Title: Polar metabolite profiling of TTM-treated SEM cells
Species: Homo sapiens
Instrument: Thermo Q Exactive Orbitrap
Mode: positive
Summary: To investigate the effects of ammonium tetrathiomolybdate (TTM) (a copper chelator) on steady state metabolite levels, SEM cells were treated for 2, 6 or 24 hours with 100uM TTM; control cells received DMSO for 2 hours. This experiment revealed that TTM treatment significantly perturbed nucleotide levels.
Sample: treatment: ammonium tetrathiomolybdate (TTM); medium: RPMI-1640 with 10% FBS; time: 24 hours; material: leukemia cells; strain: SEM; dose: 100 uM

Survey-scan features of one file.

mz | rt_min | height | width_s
232.082 | 5.34 | 2.3e6 | 40
284.077 | 5.34 | 1.2e6 | 25
86.060 | 5.35 | 1.8e6 | 33
225.088 | 5.35 | 1.4e6 | 25
250.093 | 5.37 | 1.6e6 | 29
186.077 | 5.39 | 8.9e6 | 24
217.119 | 5.39 | 1.4e6 | 24
168.066 | 5.43 | 1.7e6 | 49
176.092 | 5.43 | 1.3e6 | 26
192.087 | 5.51 | 2.0e7 | 30
106.087 | 5.51 | 1.3e6 | 16
418.963 | 5.55 | 3.4e6 | 89
187.072 | 5.55 | 2.1e6 | 43
86.097 | 5.57 | 6.3e6 | 20
92.111 | 5.57 | 4.7e6 | 20
118.087 | 5.62 | 4.3e7 | 18
231.098 | 5.64 | 1.2e7 | 22
217.083 | 5.64 | 3.0e6 | 16
102.055 | 5.66 | 1.7e7 | 8
158.118 | 5.66 | 1.2e6 | 43
176.140 | 5.66 | 1.2e6 | 21
450.935 | 5.70 | 1.9e6 | 29
113.071 | 5.72 | 1.2e7 | 35
133.072 | 5.83 | 8.7e6 | 16
90.067 | 5.83 | 1.5e6 | 14
317.135 | 5.83 | 1.3e6 | 24
102.055 | 5.85 | 3.7e7 | 10
299.125 | 5.85 | 2.8e6 | 25
155.054 | 5.85 | 2.4e6 | 14
234.078 | 5.85 | 1.2e6 | 70
209.093 | 5.85 | 1.2e6 | 18
111.092 | 5.91 | 2.9e6 | 83
150.059 | 5.91 | 1.5e6 | 21
548.012 | 5.93 | 3.7e6 | 20
275.124 | 5.93 | 3.1e6 | 32
138.049 | 5.93 | 3.1e6 | 22
121.069 | 5.93 | 2.2e6 | 25
90.055 | 5.93 | 1.9e6 | 36
205.098 | 5.93 | 1.3e6 | 22
72.045 | 5.93 | 1.2e6 | 47
102.055 | 5.97 | 6.7e7 | 15
156.073 | 5.97 | 8.8e6 | 23
221.114 | 5.99 | 2.3e6 | 30
119.082 | 6.01 | 2.1e6 | 15
203.103 | 6.03 | 8.2e7 | 17
188.071 | 6.03 | 1.6e6 | 22
138.077 | 6.06 | 1.3e6 | 41
119.082 | 6.08 | 2.2e6 | 5
102.055 | 6.10 | 6.9e7 | 16
120.066 | 6.10 | 5.3e7 | 47
84.045 | 6.10 | 2.0e6 | 40
223.101 | 6.10 | 1.4e6 | 21
74.060 | 6.10 | 9.5e5 | 35
167.155 | 6.14 | 1.4e6 | 188
230.103 | 6.16 | 1.1e6 | 26
222.098 | 6.18 | 1.6e7 | 22
814.936 | 6.24 | 2.8e6 | 98
516.040 | 6.24 | 1.3e6 | 40
159.077 | 6.26 | 4.6e7 | 16
141.066 | 6.26 | 3.7e7 | 16
123.056 | 6.26 | 3.5e6 | 17
83.061 | 6.26 | 1.9e6 | 233
809.981 | 6.26 | 1.1e6 | 15
102.055 | 6.35 | 4.5e7 | 7
139.123 | 6.35 | 6.2e6 | 181
815.939 | 6.35 | 1.0e6 | 99
276.108 | 6.37 | 1.8e6 | 37
513.088 | 6.41 | 9.3e5 | 21
102.055 | 6.43 | 3.0e7 | 5
461.360 | 6.43 | 1.1e6 | 178
145.072 | 6.49 | 1.7e6 | 17
205.105 | 6.51 | 3.0e6 | 17
227.087 | 6.51 | 2.4e6 | 15
262.129 | 6.53 | 1.1e6 | 17
280.140 | 6.55 | 2.0e6 | 17
227.103 | 6.55 | 1.6e6 | 23
198.077 | 6.56 | 2.0e6 | 16
180.066 | 6.56 | 1.0e6 | 15
284.125 | 6.56 | 9.6e5 | 14
118.123 | 6.58 | 1.2e7 | 24
226.072 | 6.58 | 3.2e6 | 16
286.093 | 6.58 | 1.2e6 | 18
260.077 | 6.60 | 1.1e7 | 14
126.055 | 6.60 | 2.7e6 | 13
230.067 | 6.60 | 1.8e6 | 17
318.130 | 6.60 | 1.0e6 | 14
125.035 | 6.60 | 9.4e5 | 17
154.050 | 6.62 | 2.0e7 | 13
149.071 | 6.62 | 3.4e6 | 13
185.056 | 6.66 | 2.7e6 | 13
122.024 | 6.66 | 1.2e6 | 13
231.098 | 6.68 | 3.0e6 | 16
168.030 | 6.68 | 2.8e6 | 13
191.103 | 6.68 | 1.3e6 | 82
183.077 | 6.70 | 3.4e6 | 17
139.051 | 6.72 | 1.3e7 | 18
158.065 | 6.72 | 1.5e6 | 18
161.093 | 6.72 | 1.1e6 | 32
121.040 | 6.72 | 1.1e6 | 15
231.109 | 6.74 | 3.2e6 | 17
